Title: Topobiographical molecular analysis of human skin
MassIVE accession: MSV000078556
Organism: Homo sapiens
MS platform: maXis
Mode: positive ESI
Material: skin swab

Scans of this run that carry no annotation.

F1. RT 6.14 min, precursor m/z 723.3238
381.1096,100% 382.1140,36% 365.1340,19% 366.1382,17% 383.1101,13% 721.4534,5% 362.1300,5% 381.1909,4% 243.1072,4% 280.8222,4% 394.9347,4% 295.6777,4% 340.3151,3% 375.2399,3% 139.0795,3% 154.9787,3% 365.0304,3% 510.5828,3% 687.3951,3% 107.0766,3% 189.0901,3% 293.2961,3%

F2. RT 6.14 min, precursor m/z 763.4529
421.2312,100% 422.2327,29% 331.2169,16% 313.2062,15% 221.0528,14% 667.4136,14% 297.2370,14% 377.1883,13% 365.1355,13% 411.1791,13% 204.1512,12% 435.0720,12% 105.0310,10% 209.1301,10% 761.4149,10% 419.7278,9% 668.4265,9% 191.1407,9% 347.1873,9% 210.0714,9% 363.2243,9% 408.1101,9%

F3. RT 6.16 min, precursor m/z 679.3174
365.1350,100% 337.1050,49% 366.1383,22% 367.1457,8% 365.0455,5% 602.4206,3% 677.4011,3% 599.3782,3% 476.3439,3% 257.1242,3% 160.9713,2% 301.2252,2% 598.3920,2% 247.1447,2% 273.1846,2% 277.2120,2% 327.1916,2% 338.1035,2% 411.1362,2% 482.2465,2% 575.3435,2% 147.0529,2%

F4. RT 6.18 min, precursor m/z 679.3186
365.1346,100% 337.1031,60% 366.1406,28% 338.1082,7% 367.1383,6% 339.1077,5% 319.1920,5% 676.4204,4% 124.0826,4% 333.1660,4% 143.1110,3% 393.1586,3% 402.2148,3% 639.3663,3% 83.0220,3% 146.0973,3% 221.1120,3% 363.9814,3% 599.3932,3% 230.0828,3% 302.2130,3% 332.2136,3%

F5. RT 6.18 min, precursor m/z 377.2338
297.2416,100% 298.2415,26% 251.0691,24% 250.0810,11% 375.1656,9% 179.0079,8% 105.0820,8% 230.1854,8% 229.1127,7% 161.1252,7% 178.0966,7% 181.0595,7% 272.1406,7% 192.8903,7% 330.1547,7% 113.0968,6% 225.1781,6% 282.1800,6% 341.2885,6% 121.1018,6% 141.1152,6% 162.0933,6%

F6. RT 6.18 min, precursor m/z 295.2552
277.2165,100% 151.1109,39% 249.2199,33% 149.1321,21% 161.1298,20% 241.1926,20% 121.0969,15% 179.1400,14% 185.1288,14% 189.1260,14% 278.2195,14% 147.1191,13% 259.2079,12% 95.0856,12% 173.1336,12% 110.1043,12% 175.1502,12% 279.2351,12% 135.1139,11% 207.1358,10% 111.0831,10% 153.0920,10%

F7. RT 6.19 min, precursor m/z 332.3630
149.0591,100% 105.0327,15% 150.0646,7% 240.2665,7% 183.1031,6% 120.0887,5% 171.1135,5% 151.0656,4% 156.9927,4% 91.0579,4% 190.1606,4% 227.1786,4% 233.1507,4% 314.2522,4% 212.2384,4% 105.0719,4% 135.1102,4% 241.1055,4% 252.2029,4% 293.2095,3%

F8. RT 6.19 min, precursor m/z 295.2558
277.2163,100% 151.1113,49% 278.2166,36% 231.2135,25% 249.2200,22% 135.1177,21% 161.1319,21% 241.1937,16% 123.1135,14% 149.1314,13% 203.1410,13% 259.2057,13% 293.2054,13% 105.0691,11% 109.1001,11% 135.0810,11% 123.0813,10% 133.1014,10% 153.0893,10% 119.0884,9% 235.1695,9% 173.1328,9%

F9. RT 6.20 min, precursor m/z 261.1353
245.2257,100% 175.1460,51% 217.0858,51% 101.0611,49% 238.1353,47% 151.1144,45% 151.1511,45% 189.1256,45% 129.0610,43% 165.1555,43% 203.0475,43% 105.0738,42% 143.0800,42% 165.1299,42% 181.1531,42% 95.0865,40% 163.1405,40% 184.9164,40% 187.0695,40% 194.1239,40% 111.0466,38% 157.1222,38%

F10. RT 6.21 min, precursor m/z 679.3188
365.1351,100% 337.1038,30% 366.1378,27% 338.1060,9% 157.1023,4% 335.1197,4% 676.4756,4% 355.2227,3% 365.2583,3% 321.2307,3% 271.1214,3% 133.1013,3% 677.4241,3% 141.0915,3% 435.2627,3% 105.0738,2% 193.1057,2% 378.2076,2% 666.8652,2% 207.1050,2% 417.2546,2% 472.2172,2%

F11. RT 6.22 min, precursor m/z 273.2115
255.1739,100% 197.1315,59% 225.1273,48% 226.1317,19% 169.0975,18% 129.0695,16% 141.0696,16% 256.1787,16% 210.1016,13% 212.1579,13% 235.2112,11% 182.1071,11% 183.1128,11% 207.2039,11% 189.1611,10% 198.1367,10% 128.0627,9% 217.1902,9% 151.0094,8% 257.1581,8% 241.2167,8% 154.0842,8%

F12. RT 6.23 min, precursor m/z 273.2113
255.1734,100% 197.1321,60% 225.1273,46% 109.0998,38% 190.1707,33% 158.9621,32% 244.2670,29% 183.1214,28% 256.1761,25% 169.0831,25% 251.1558,24% 221.1919,22% 129.0528,21% 182.1071,21% 240.1464,21% 142.0593,20% 117.0533,20% 135.1218,19% 149.1412,19% 226.2536,19% 123.0791,18% 156.0922,18%

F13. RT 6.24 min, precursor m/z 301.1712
194.9393,100% 221.2304,100% 263.2307,100% 125.1369,96% 164.0875,96% 113.0543,92% 167.1033,92% 175.1451,89% 299.2031,85% 187.1403,81% 285.9065,81% 208.0046,77% 219.1738,77% 228.1237,77% 231.2244,77% 239.0938,77% 283.1562,77% 285.2848,77% 287.2562,77% 183.1417,73% 215.0809,73% 257.1275,73%

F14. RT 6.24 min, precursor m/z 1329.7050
1269.5543,100% 1209.5435,82% 1089.5260,48% 707.3774,45% 1150.4905,45% 1210.5330,43% 1270.5302,39% 1271.5568,35% 1325.6250,35% 1326.6068,34% 1149.5078,33% 245.1546,32% 910.4258,32% 970.4481,32% 1270.5448,32% 105.0725,30% 457.8752,30% 1029.4451,30% 1029.5023,29% 135.0802,28% 172.1294,28% 198.1477,28%

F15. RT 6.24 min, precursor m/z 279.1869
149.0233,100% 121.0280,15% 150.0236,14% 245.2265,6% 97.0990,5% 263.2352,5% 277.2203,4% 167.0368,4% 148.8427,4% 221.2225,4% 163.1558,3% 117.0705,3% 177.1586,3% 131.0869,3% 238.1662,3% 261.0481,3% 122.0314,3% 123.0835,3% 123.1210,3% 189.0519,3% 197.0214,3% 261.2249,3%

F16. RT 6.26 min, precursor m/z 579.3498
301.1386,100% 302.1449,27% 577.3320,17% 337.2064,12% 342.2621,12% 238.1324,10% 579.3522,10% 317.1989,10% 502.3758,9% 197.0130,9% 221.1387,9% 356.2194,9% 383.3293,9% 391.2097,8% 109.0672,8% 300.8528,8% 313.2029,8% 362.3156,8% 166.1229,8% 168.1021,8% 261.1034,8% 274.1815,8%

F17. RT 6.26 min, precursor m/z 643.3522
365.1357,100% 366.1378,34% 337.1111,11% 331.2223,9% 281.2457,7% 512.6879,7% 427.2321,6% 445.3597,6% 141.1153,6% 210.1638,6% 257.2391,6% 323.2511,6% 583.3409,6% 623.4340,6% 93.0761,5% 105.0375,5% 149.0585,5% 259.1672,5% 319.2739,5% 325.9486,5% 383.1697,5% 163.1076,5%

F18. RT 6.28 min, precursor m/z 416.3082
319.2842,100% 151.0979,23% 320.2863,17% 141.1142,11% 278.1034,7% 336.3094,7% 152.1036,5% 257.2424,4% 413.2594,4% 133.0862,4% 287.1215,4% 322.3188,4% 223.0470,3% 259.2553,3% 307.1344,3% 414.3074,3% 231.0449,3% 379.1945,3% 112.0884,3% 131.0345,3% 271.0855,3% 272.2293,3%

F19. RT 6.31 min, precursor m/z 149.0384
121.0288,100% 105.0335,27% 119.0798,8% 147.1205,8% 123.0295,8% 113.0693,7% 118.0773,7%

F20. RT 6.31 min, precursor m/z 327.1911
161.0957,100% 105.0705,14% 118.0780,10% 135.0442,10% 146.0723,9% 161.1252,8% 117.0689,7% 133.0955,6% 285.2780,6% 106.0724,6% 107.0848,4% 209.1531,4% 205.8593,4% 235.2080,4% 91.0521,3% 147.0722,3% 187.1103,3% 233.1512,3% 325.1878,3% 116.0572,3% 161.0571,3% 307.1969,3%

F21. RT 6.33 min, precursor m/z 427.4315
324.3270,100% 325.3289,25% 326.3318,4%

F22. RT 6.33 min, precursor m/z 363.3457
164.0800,100% 163.0768,78% 133.0853,41% 343.1931,31% 165.0825,28% 107.0725,27% 333.9917,27% 350.1828,27% 201.1593,26% 106.0385,24% 195.1243,24% 135.0455,23% 152.0937,23% 213.1808,23% 340.7627,23% 111.0110,22% 143.1395,21% 329.2412,21% 105.0329,20% 122.0599,20% 243.0966,18% 178.1185,16%

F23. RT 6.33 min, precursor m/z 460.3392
363.3100,100% 364.3122,17% 195.1196,17% 133.0850,7% 365.3221,6% 177.1142,6% 427.3159,5% 381.3423,5% 380.3453,5% 343.1858,4% 297.2457,4% 425.2860,4% 113.1348,4% 408.6886,4% 145.1040,3% 113.0545,3% 154.9310,3% 426.2748,3% 458.2451,3% 156.9155,3% 326.2249,3% 355.1602,3%

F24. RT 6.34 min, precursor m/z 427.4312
324.3267,100% 325.3290,21% 326.3338,2%

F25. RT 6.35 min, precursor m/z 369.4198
324.3249,100% 327.2039,93% 184.1063,65% 133.1024,61% 367.1361,60% 325.3315,47% 305.1744,46% 206.1991,38% 324.1777,38% 216.1846,36% 345.2126,36% 331.2143,35% 175.1504,33% 359.0869,33% 251.2346,32% 154.9293,31% 174.1230,31% 289.1431,31% 320.1520,31% 335.3050,31% 222.1125,29% 295.2336,29%

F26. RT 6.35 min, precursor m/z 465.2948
385.2920,100% 386.2979,38% 387.3051,8% 203.1837,8% 187.9381,7% 323.2511,6% 463.3009,6% 165.1249,6% 123.0394,6% 257.0733,5% 174.1335,5% 384.8139,5% 442.1987,5% 111.1200,5% 155.1100,5% 242.1782,5% 365.3155,5% 383.1424,5% 386.1021,5% 406.1885,5% 133.0900,5% 223.1687,5%

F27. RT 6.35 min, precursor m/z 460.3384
363.3105,100% 364.3115,25% 195.1261,11% 365.3221,9% 380.3334,8% 245.2262,7% 257.2378,6% 425.3296,6% 243.1197,5% 227.1847,5% 168.9771,5% 369.1601,5% 378.2233,5% 112.1179,5% 277.2056,5% 333.1386,5% 387.2242,5% 118.0709,4% 170.1915,4% 263.2387,4% 365.2015,4% 427.3266,4%

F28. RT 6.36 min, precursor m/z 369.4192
324.3243,100% 325.3297,42% 367.1398,23% 227.1322,20% 327.2015,19% 337.2337,18% 259.1613,17% 290.1785,15% 106.0913,13% 140.9995,12% 118.0341,12% 162.0959,12% 165.0894,12% 276.1986,12% 280.1596,12% 285.1535,12% 350.1866,12% 109.1024,11% 191.1078,11% 275.1568,11% 328.1990,11% 113.0968,11%

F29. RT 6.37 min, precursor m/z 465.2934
385.2920,100% 386.2935,41% 387.3000,11% 428.3259,9% 155.1075,7% 384.4667,7% 222.9727,7% 449.4053,7% 175.0503,7% 197.1358,7% 161.0167,7% 200.1595,6% 338.1874,6% 463.7772,6% 111.0404,6% 323.7088,6% 162.9958,6% 434.2472,6% 112.1199,5% 115.1081,5% 181.0978,5% 209.1187,5%

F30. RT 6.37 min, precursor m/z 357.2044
163.0753,100% 105.0322,43% 177.0883,26% 355.2798,12% 355.3708,9% 155.1546,8% 119.0506,7% 346.7126,7% 97.0657,6% 106.0790,6% 169.0856,6% 309.0923,6% 321.2308,6% 337.2483,6% 267.2330,6% 299.2718,6% 91.0538,5% 165.0840,5% 263.2371,5% 338.2130,5% 131.9830,5% 203.1751,5%
